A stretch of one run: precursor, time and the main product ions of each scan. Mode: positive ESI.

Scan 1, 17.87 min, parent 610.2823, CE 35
Mz = [195.078,236.169,365.218,366.204,368.160,397.236,398.265,436.102,437.233,448.187,449.249,577.262,578.199,592.205]
RelativeIntensity = [154,67,137,55,128,999,296,137,46,977,260,281,113,35]

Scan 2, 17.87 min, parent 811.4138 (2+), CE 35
Mz = [666.273,680.293,722.795,728.175,736.735,737.455,788.269,793.221,794.052,802.166,1066.522,1164.592,1165.528,1222.616]
RelativeIntensity = [122,580,125,76,999,296,184,54,61,54,72,75,164,68]

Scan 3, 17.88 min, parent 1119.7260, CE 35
Mz = [666.324,939.492]
RelativeIntensity = [999,627]

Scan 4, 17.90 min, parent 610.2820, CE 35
Mz = [195.193,236.250,365.286,366.277,368.133,397.222,398.242,436.166,437.276,448.217,449.230,577.289,578.237,592.284]
RelativeIntensity = [173,76,106,50,115,999,280,119,38,917,253,243,104,42]

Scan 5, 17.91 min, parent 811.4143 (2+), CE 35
Mz = [666.565,680.189,680.896,722.457,723.082,736.705,737.503,788.225,788.889,793.635,1066.417,1164.493,1165.500,1222.619]
RelativeIntensity = [114,507,96,57,128,999,299,180,86,101,82,107,160,62]

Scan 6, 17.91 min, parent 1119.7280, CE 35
Mz = [507.086,649.093,732.019,910.773,996.415]
RelativeIntensity = [500,551,529,822,999]

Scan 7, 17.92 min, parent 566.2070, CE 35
Mz = [207.243,224.951,299.274,369.114,392.850,398.277,449.237,452.411,497.898,531.250,538.571,546.745,549.428,556.892]
RelativeIntensity = [826,999,392,447,232,479,414,726,733,528,592,921,416,480]

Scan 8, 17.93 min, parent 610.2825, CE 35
Mz = [195.190,236.141,365.264,366.198,368.176,397.254,398.251,436.186,437.203,448.236,449.235,577.315,578.271,592.377]
RelativeIntensity = [150,64,112,64,105,918,331,122,47,999,282,201,119,41]

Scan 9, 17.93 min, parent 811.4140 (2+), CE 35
Mz = [666.198,679.800,680.512,722.642,736.649,737.508,788.189,788.933,793.587,801.780,1065.518,1164.538,1165.530,1221.644]
RelativeIntensity = [108,221,293,120,999,145,176,52,85,49,61,134,91,52]

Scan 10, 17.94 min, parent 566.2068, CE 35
Mz = [207.132,306.212,330.241,362.090,368.420,369.112,396.479,455.412,489.274,531.082,534.087,538.419,548.393,549.478]
RelativeIntensity = [326,472,424,368,697,999,522,942,418,681,509,513,442,288]

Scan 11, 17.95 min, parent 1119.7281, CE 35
Mz = [571.502,741.763,919.716]
RelativeIntensity = [107,204,999]

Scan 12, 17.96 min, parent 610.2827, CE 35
Mz = [195.164,236.107,365.310,366.203,368.127,369.209,397.245,398.264,436.147,437.270,448.180,449.157,577.257,578.284]
RelativeIntensity = [168,59,110,51,117,42,908,346,143,46,999,319,217,114]

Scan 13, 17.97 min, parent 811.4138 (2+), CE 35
Mz = [666.186,679.839,680.546,722.619,736.319,737.051,788.182,788.942,793.261,794.132,1066.560,1164.610,1165.586,1222.549]
RelativeIntensity = [154,245,510,171,420,999,261,84,77,88,84,128,170,74]

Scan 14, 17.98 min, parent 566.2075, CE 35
Mz = [221.221,225.081,259.017,361.371,382.445,405.091,413.092,417.155,430.219,442.424,520.067,531.089,538.383,548.347]
RelativeIntensity = [788,999,400,239,239,452,345,217,229,568,477,824,680,683]

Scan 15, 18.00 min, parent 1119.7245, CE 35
Mz = [732.454,808.484,833.346]
RelativeIntensity = [579,999,570]

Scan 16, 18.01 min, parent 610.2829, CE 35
Mz = [195.067,236.187,365.239,366.286,368.102,397.226,398.243,436.185,437.258,448.215,449.243,577.276,578.304,592.233]
RelativeIntensity = [136,60,122,40,100,999,267,133,29,983,248,253,102,29]

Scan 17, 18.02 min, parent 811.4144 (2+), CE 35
Mz = [666.154,679.819,680.465,722.794,736.350,737.036,788.197,789.070,793.662,802.229,1065.409,1164.567,1165.533,1222.571]
RelativeIntensity = [155,234,423,159,359,999,190,74,127,75,66,119,163,82]

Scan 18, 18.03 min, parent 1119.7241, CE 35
Mz = [722.463,953.771,1051.210,1072.311]
RelativeIntensity = [599,631,914,999]

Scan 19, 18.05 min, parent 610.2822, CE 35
Mz = [195.118,236.123,365.221,366.218,368.238,397.237,398.228,436.095,437.108,448.197,449.244,577.249,578.276,592.279]
RelativeIntensity = [157,66,136,46,94,999,278,149,31,969,232,248,93,31]

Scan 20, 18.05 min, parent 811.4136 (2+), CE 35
Mz = [666.119,679.805,680.472,722.724,736.414,737.082,788.280,788.928,793.796,1065.440,1066.478,1164.508,1165.560,1166.533]
RelativeIntensity = [164,226,483,160,760,999,216,100,124,87,72,164,185,83]

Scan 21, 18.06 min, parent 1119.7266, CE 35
Mz = [571.639,595.395,832.371,926.595]
RelativeIntensity = [353,999,445,250]

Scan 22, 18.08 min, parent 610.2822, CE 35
Mz = [195.175,236.238,365.220,366.229,368.188,397.235,398.325,436.106,437.276,448.237,449.247,577.277,578.290,592.194]
RelativeIntensity = [125,66,152,59,125,985,322,159,49,999,322,220,125,43]

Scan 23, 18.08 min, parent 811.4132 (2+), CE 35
Mz = [666.163,679.829,680.524,722.449,723.092,736.631,737.546,787.851,788.552,793.210,1065.476,1164.544,1165.569,1221.548]
RelativeIntensity = [100,244,303,55,79,999,148,85,131,60,67,161,90,65]

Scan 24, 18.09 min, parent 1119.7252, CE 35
Mz = [873.499,956.102,1047.197]
RelativeIntensity = [203,999,630]

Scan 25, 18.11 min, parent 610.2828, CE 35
Mz = [195.177,236.152,365.198,366.264,368.188,397.216,398.241,436.158,437.264,448.221,449.175,577.276,578.297,592.255]
RelativeIntensity = [152,81,117,56,120,999,295,156,37,980,316,221,90,42]

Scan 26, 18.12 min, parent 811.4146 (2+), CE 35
Mz = [666.101,680.132,680.996,722.722,728.140,736.649,737.512,787.862,788.552,793.214,1065.426,1164.477,1165.499,1222.506]
RelativeIntensity = [116,481,101,113,66,999,138,75,155,94,68,153,105,66]

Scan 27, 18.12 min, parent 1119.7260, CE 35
Mz = [426.355,627.123,776.226,934.585,941.290,1014.387]
RelativeIntensity = [561,211,999,660,845,329]

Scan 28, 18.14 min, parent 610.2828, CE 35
Mz = [195.046,236.120,365.220,366.286,368.152,397.229,398.195,436.174,437.195,448.185,449.271,577.294,578.291,592.310]
RelativeIntensity = [160,63,117,46,121,988,281,129,41,999,258,224,85,46]

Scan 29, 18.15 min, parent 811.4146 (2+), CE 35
Mz = [666.120,680.249,722.677,736.313,737.024,788.128,793.217,794.098,801.842,1065.471,1164.509,1165.527,1221.537,1222.514]
RelativeIntensity = [157,796,179,726,999,232,85,65,87,87,206,155,79,82]

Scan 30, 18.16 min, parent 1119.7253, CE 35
Mz = [487.282,649.709,1061.722,1090.089]
RelativeIntensity = [340,999,815,946]

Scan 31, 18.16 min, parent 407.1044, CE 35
Mz = [175.109,179.082,202.955,221.122,244.205,259.228,261.204,277.976,308.165,332.116,389.010]
RelativeIntensity = [46,55,42,358,76,22,228,999,29,126,40]

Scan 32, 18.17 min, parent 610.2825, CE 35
Mz = [195.109,236.161,365.255,366.268,368.341,397.274,398.297,436.117,437.224,448.235,449.193,577.316,578.307,592.294]
RelativeIntensity = [162,75,118,59,106,970,286,163,35,999,277,221,98,38]

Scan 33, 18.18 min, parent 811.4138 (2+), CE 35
Mz = [665.836,666.493,680.142,680.960,723.133,736.586,737.444,787.831,788.432,789.102,793.118,1065.483,1164.511,1165.607]
RelativeIntensity = [70,86,529,109,78,999,208,80,141,62,78,62,154,107]

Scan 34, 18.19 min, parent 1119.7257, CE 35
Mz = [588.105,649.282]
RelativeIntensity = [999,965]

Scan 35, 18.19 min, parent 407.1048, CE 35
Mz = [162.126,175.045,179.060,202.938,221.066,244.049,259.180,261.116,278.077,332.117,389.127]
RelativeIntensity = [21,49,106,49,323,62,83,276,999,142,34]

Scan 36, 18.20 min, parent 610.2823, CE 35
Mz = [195.144,236.201,365.283,366.237,368.158,397.247,398.229,436.140,437.227,448.238,449.185,577.288,578.369,592.253]
RelativeIntensity = [161,75,125,38,124,997,260,156,36,999,244,250,88,44]

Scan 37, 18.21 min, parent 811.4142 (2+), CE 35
Mz = [666.144,679.817,680.481,722.642,728.141,736.662,737.503,787.814,788.533,793.224,1065.536,1164.587,1165.538,1222.596]
RelativeIntensity = [126,221,468,113,61,999,210,74,159,65,58,145,129,63]

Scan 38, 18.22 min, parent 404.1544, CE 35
Mz = [184.144,200.979,202.062,225.063,243.105,254.049,273.741,285.201,342.423,360.149,376.183,382.800,385.871,387.105]
RelativeIntensity = [159,96,454,977,166,103,279,511,96,421,261,264,999,502]

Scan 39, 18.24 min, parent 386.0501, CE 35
Mz = [208.931,239.910,257.030,311.046,368.020]
RelativeIntensity = [84,81,999,99,21]

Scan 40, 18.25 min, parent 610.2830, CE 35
Mz = [195.247,236.202,365.269,366.244,368.258,397.270,398.278,434.227,436.203,448.200,449.284,577.291,578.280,592.297]
RelativeIntensity = [151,68,124,42,96,999,251,28,116,972,242,214,95,31]

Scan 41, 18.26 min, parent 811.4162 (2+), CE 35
Mz = [665.809,666.535,680.148,681.026,722.601,736.623,737.481,788.155,793.117,1065.512,1164.600,1165.575,1221.550,1222.634]
RelativeIntensity = [52,72,544,81,124,999,184,183,55,75,137,110,58,52]

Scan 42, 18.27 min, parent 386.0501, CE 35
Mz = [209.033,239.900,257.005,311.069,341.098,367.953]
RelativeIntensity = [93,94,999,82,20,28]

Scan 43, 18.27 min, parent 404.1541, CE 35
Mz = [195.109,207.120,225.030,242.022,246.832,253.158,324.251,330.086,345.347,348.005,362.255,372.979,386.365,387.798]
RelativeIntensity = [290,646,67,999,968,167,258,696,188,228,538,180,927,490]

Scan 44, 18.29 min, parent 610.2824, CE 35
Mz = [195.207,236.178,365.235,366.308,368.201,369.266,397.283,398.253,436.241,437.248,448.236,449.230,577.283,578.376]
RelativeIntensity = [145,74,103,62,119,38,999,341,140,37,949,320,203,133]

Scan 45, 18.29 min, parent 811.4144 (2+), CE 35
Mz = [666.125,679.822,680.503,722.500,723.190,736.323,737.033,788.193,793.225,801.796,1065.535,1164.492,1165.589,1221.609]
RelativeIntensity = [129,295,446,84,84,614,999,240,79,86,89,190,132,84]

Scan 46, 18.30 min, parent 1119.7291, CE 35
Mz = [610.018,668.319,690.564,726.274,816.060,972.822]
RelativeIntensity = [152,999,108,245,167,810]

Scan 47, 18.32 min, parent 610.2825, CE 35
Mz = [195.129,236.212,365.247,366.254,368.184,397.263,398.272,436.109,437.281,448.223,449.247,577.310,578.322,592.323]
RelativeIntensity = [130,68,120,50,125,999,253,149,34,962,243,233,75,37]

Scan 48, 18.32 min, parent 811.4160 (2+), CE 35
Mz = [666.522,680.188,680.996,722.768,736.664,737.470,788.234,788.920,794.045,1066.553,1164.548,1165.604,1221.583,1222.615]
RelativeIntensity = [123,476,149,120,999,240,170,58,56,58,121,136,50,60]

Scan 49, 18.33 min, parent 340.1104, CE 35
Mz = [119.090,120.133,147.069,148.029,322.206]
RelativeIntensity = [28,24,893,999,50]

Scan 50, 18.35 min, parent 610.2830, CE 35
Mz = [195.180,236.268,365.251,366.277,368.210,397.250,398.263,436.202,437.301,448.198,449.260,577.285,578.283,592.246]
RelativeIntensity = [157,60,115,46,103,970,265,150,35,999,261,209,98,37]

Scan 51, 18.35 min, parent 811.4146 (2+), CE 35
Mz = [665.770,666.495,680.130,681.012,722.666,736.365,736.993,788.121,789.082,793.289,794.046,1066.489,1164.560,1165.544]
RelativeIntensity = [85,125,708,177,210,688,999,249,114,101,85,80,190,186]

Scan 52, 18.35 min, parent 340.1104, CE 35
Mz = [147.090,148.152,299.001,308.000,322.371]
RelativeIntensity = [903,999,24,36,43]

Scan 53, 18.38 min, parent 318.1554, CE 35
Mz = [112.139,144.173,157.115,158.084,175.131,201.116,239.138,240.238,258.121,259.273,283.112,300.150,301.142]
RelativeIntensity = [49,339,253,615,983,37,36,44,296,29,35,999,812]

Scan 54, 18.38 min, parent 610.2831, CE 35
Mz = [195.128,236.162,365.238,366.204,368.175,369.181,397.284,398.282,434.233,436.221,448.245,449.251,577.320,578.310]
RelativeIntensity = [129,71,105,56,103,45,942,271,40,124,999,290,214,105]

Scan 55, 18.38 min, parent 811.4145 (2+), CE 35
Mz = [666.041,680.088,681.018,722.688,736.353,737.108,788.094,793.786,1065.519,1066.528,1164.535,1165.529,1221.705,1222.529]
RelativeIntensity = [163,602,116,204,670,999,226,134,75,77,195,138,62,64]

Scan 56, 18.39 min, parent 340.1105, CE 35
Mz = [120.090,121.077,144.191,148.181,154.150,179.053,270.296,280.091,299.265,304.321,312.212,322.067,322.752,325.127]
RelativeIntensity = [94,45,95,171,43,104,70,143,89,53,81,999,57,47]

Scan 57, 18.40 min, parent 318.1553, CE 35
Mz = [139.143,144.155,157.198,158.100,175.164,201.159,239.173,240.118,258.179,259.221,283.134,300.133,301.102]
RelativeIntensity = [25,324,240,613,999,43,37,54,267,39,25,975,812]

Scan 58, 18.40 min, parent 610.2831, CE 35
Mz = [195.102,236.250,365.247,366.268,368.172,397.241,398.199,434.212,436.133,437.208,448.251,449.219,577.308,578.266]
RelativeIntensity = [152,58,98,58,107,940,313,40,132,38,999,302,221,123]

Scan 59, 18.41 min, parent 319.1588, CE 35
Mz = [144.102,145.091,157.165,158.113,159.180,175.154,176.148,201.088,240.141,258.119,259.148,300.142,301.154,302.163]
RelativeIntensity = [238,116,218,576,152,883,285,44,46,167,172,557,999,499]

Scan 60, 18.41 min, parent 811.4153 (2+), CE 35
Mz = [666.220,679.929,680.563,722.815,728.063,736.748,737.430,788.459,793.647,802.031,1066.493,1164.624,1165.566,1222.610]
RelativeIntensity = [144,250,426,155,76,999,294,236,100,78,64,126,166,70]

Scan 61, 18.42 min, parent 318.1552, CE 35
Mz = [144.109,157.155,158.106,175.206,239.190,240.078,258.230,259.091,283.230,284.190,300.126,301.115]
RelativeIntensity = [318,231,623,999,38,72,294,42,35,23,912,920]

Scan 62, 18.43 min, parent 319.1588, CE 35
Mz = [144.098,157.162,158.114,159.103,175.162,176.178,201.085,239.107,240.181,258.160,259.247,300.165,301.132,302.229]
RelativeIntensity = [286,194,633,126,941,250,55,35,51,213,153,694,999,388]

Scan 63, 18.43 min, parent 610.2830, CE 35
Mz = [195.096,236.104,365.242,366.306,368.173,397.221,398.240,436.211,437.262,448.193,449.270,577.296,578.323,592.308]
RelativeIntensity = [137,83,112,50,89,999,301,132,37,971,248,214,90,39]

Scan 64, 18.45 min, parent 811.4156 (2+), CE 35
Mz = [666.028,680.111,680.908,723.072,736.654,737.522,787.794,788.549,793.990,1065.585,1164.573,1165.561,1221.573,1222.642]
RelativeIntensity = [116,460,87,95,999,177,94,142,56,49,133,91,57,50]

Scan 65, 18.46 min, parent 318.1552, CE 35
Mz = [144.072,157.161,158.202,175.139,201.239,239.262,240.221,258.173,259.246,283.206,300.176,301.168]
RelativeIntensity = [277,191,557,999,54,29,45,263,43,21,842,751]

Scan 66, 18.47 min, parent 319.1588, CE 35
Mz = [144.098,145.139,158.156,175.148,176.210,201.180,202.103,240.193,241.156,258.208,259.186,300.148,301.148,302.093]
RelativeIntensity = [228,149,535,825,339,42,27,41,31,133,231,388,999,582]

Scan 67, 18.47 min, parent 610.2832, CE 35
Mz = [195.090,224.194,236.199,365.255,366.279,368.220,397.283,398.349,434.177,436.200,448.209,449.239,577.297,578.323]
RelativeIntensity = [147,30,88,128,55,114,999,263,34,129,943,300,237,93]

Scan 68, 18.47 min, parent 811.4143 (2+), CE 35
Mz = [666.212,680.180,681.004,722.781,728.115,736.698,737.501,788.291,789.093,793.669,1065.478,1164.534,1165.515,1222.602]
RelativeIntensity = [131,492,134,149,95,999,294,181,70,75,66,123,120,85]

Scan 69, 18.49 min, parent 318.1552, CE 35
Mz = [112.154,139.142,144.153,157.169,158.165,175.213,201.171,239.141,240.121,258.122,259.133,283.095,300.145,301.097]
RelativeIntensity = [38,27,285,209,547,999,44,35,44,280,26,39,913,739]

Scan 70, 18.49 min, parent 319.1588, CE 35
Mz = [144.050,145.150,157.168,158.134,159.198,175.135,176.157,201.167,240.287,258.159,259.142,300.238,301.226,302.194]
RelativeIntensity = [269,103,188,585,155,924,234,46,46,192,168,666,999,462]

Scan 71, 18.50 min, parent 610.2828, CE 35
Mz = [195.086,236.118,365.263,366.254,368.195,397.206,398.308,436.069,437.238,448.242,449.241,577.271,578.281,592.203]
RelativeIntensity = [164,73,131,52,99,999,308,161,41,959,284,226,100,39]

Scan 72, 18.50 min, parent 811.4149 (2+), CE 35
Mz = [666.094,679.817,680.528,722.667,723.591,736.361,736.983,788.145,793.583,1066.499,1164.533,1165.623,1221.501,1222.610]
RelativeIntensity = [184,302,442,175,74,593,999,231,104,76,178,146,85,88]

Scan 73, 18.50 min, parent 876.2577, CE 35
Mz = [345.797,351.115,368.983,439.108,530.922,651.906,801.587]
RelativeIntensity = [20,196,645,47,999,49,21]

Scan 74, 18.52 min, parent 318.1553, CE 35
Mz = [144.116,157.113,158.114,175.153,201.178,239.160,258.178,259.219,283.092,300.148,301.167]
RelativeIntensity = [309,219,578,999,34,22,263,32,21,857,796]

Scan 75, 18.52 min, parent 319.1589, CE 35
Mz = [144.105,145.077,157.150,158.148,159.191,175.096,176.169,201.228,240.196,258.156,259.130,300.193,301.179,302.172]
RelativeIntensity = [253,109,194,575,147,876,236,44,45,209,166,605,999,441]

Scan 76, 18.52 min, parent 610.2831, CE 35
Mz = [195.114,236.131,365.268,366.278,368.160,369.156,397.195,398.239,436.099,448.206,449.223,577.250,578.273,592.264]
RelativeIntensity = [147,70,145,35,136,35,999,304,182,984,360,217,123,43]

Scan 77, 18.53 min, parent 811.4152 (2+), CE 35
Mz = [666.255,679.763,680.482,722.671,736.271,736.892,737.602,787.795,788.474,1065.534,1164.562,1165.562,1166.625,1222.602]
RelativeIntensity = [130,232,581,186,429,999,254,92,226,97,181,153,74,101]

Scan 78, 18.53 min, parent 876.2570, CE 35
Mz = [351.181,368.444,369.136,439.147,530.970,652.005,713.738,744.636,801.529,822.684]
RelativeIntensity = [200,48,461,99,999,41,42,38,33,22]

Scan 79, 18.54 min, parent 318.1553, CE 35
Mz = [112.154,139.134,144.169,157.098,158.119,175.116,201.165,239.235,240.171,258.095,259.141,283.245,300.120,301.123]
RelativeIntensity = [34,28,268,201,579,999,53,47,36,291,51,33,985,803]

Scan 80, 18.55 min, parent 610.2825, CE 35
Mz = [195.068,224.168,236.219,365.240,366.213,368.180,397.218,398.236,436.085,448.190,449.224,577.278,578.304,592.294]
RelativeIntensity = [141,26,71,123,45,121,999,247,151,979,216,224,97,32]

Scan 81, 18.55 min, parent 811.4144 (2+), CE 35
Mz = [666.103,680.172,680.896,722.691,736.281,737.108,788.408,794.059,1065.499,1066.512,1164.614,1165.538,1221.601,1222.541]
RelativeIntensity = [125,469,154,124,278,999,211,62,61,58,106,141,70,54]

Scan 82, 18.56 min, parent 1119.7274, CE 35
Mz = [428.885,828.595,911.574,920.725,935.037,951.894,962.939,999.211,1033.833,1070.141,1075.086]
RelativeIntensity = [275,388,385,237,273,455,529,502,814,999,222]

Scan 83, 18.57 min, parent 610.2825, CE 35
Mz = [195.139,236.230,365.283,366.301,368.264,397.289,398.272,436.195,437.324,448.254,449.256,577.295,578.357,592.250]
RelativeIntensity = [144,71,122,49,116,999,240,144,28,960,231,215,82,29]

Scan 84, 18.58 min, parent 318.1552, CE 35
Mz = [112.091,130.171,144.088,157.100,158.080,175.150,201.170,239.260,240.187,258.112,259.179,283.129,300.144,301.152]
RelativeIntensity = [27,22,319,181,600,878,43,38,34,268,44,25,999,787]

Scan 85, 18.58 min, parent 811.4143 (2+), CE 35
Mz = [666.071,679.852,680.533,722.681,727.654,736.577,737.438,788.119,793.567,1065.462,1164.526,1165.562,1221.557,1222.578]
RelativeIntensity = [125,224,307,117,42,999,185,172,69,82,156,92,58,46]

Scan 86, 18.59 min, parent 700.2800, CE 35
Mz = [205.133,234.969,271.290,322.983,341.100,357.173,359.117,421.438,467.063,490.115,520.191,536.844,680.349,682.140]
RelativeIntensity = [100,999,40,130,763,31,32,38,28,57,114,39,31,31]

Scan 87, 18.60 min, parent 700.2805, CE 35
Mz = [204.998,234.960,263.277,291.240,312.303,323.155,329.001,341.130,517.591,520.240,558.456,563.733,615.859,682.176]
RelativeIntensity = [92,999,55,106,67,218,75,857,35,160,99,121,42,94]

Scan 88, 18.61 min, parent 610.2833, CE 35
Mz = [195.156,236.142,365.237,366.231,368.267,397.276,398.300,434.204,436.179,437.237,448.242,449.235,577.314,578.322]
RelativeIntensity = [155,88,100,54,111,991,291,36,144,41,999,311,218,127]

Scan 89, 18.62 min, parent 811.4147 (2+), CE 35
Mz = [666.132,679.786,680.503,722.961,736.646,737.501,787.786,788.640,793.190,793.977,1065.560,1164.571,1165.565,1222.647]
RelativeIntensity = [112,241,322,135,999,241,70,199,70,61,53,131,104,62]

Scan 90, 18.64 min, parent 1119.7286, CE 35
Mz = [481.193,799.493,1040.106]
RelativeIntensity = [999,829,315]

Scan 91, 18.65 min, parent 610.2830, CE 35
Mz = [195.045,236.149,365.230,366.205,368.186,397.237,398.238,434.240,436.120,448.214,449.226,577.287,578.299,592.300]
RelativeIntensity = [154,68,128,42,115,999,259,33,131,970,244,241,103,32]

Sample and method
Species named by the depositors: Brassica oleracea var. capitata
Acquired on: LTQ-FT (Thermo Fisher Scientific)
This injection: cultivar: YR Tenkuu; tissue: leaf; organism: Brassica oleracea var. capitata
Project: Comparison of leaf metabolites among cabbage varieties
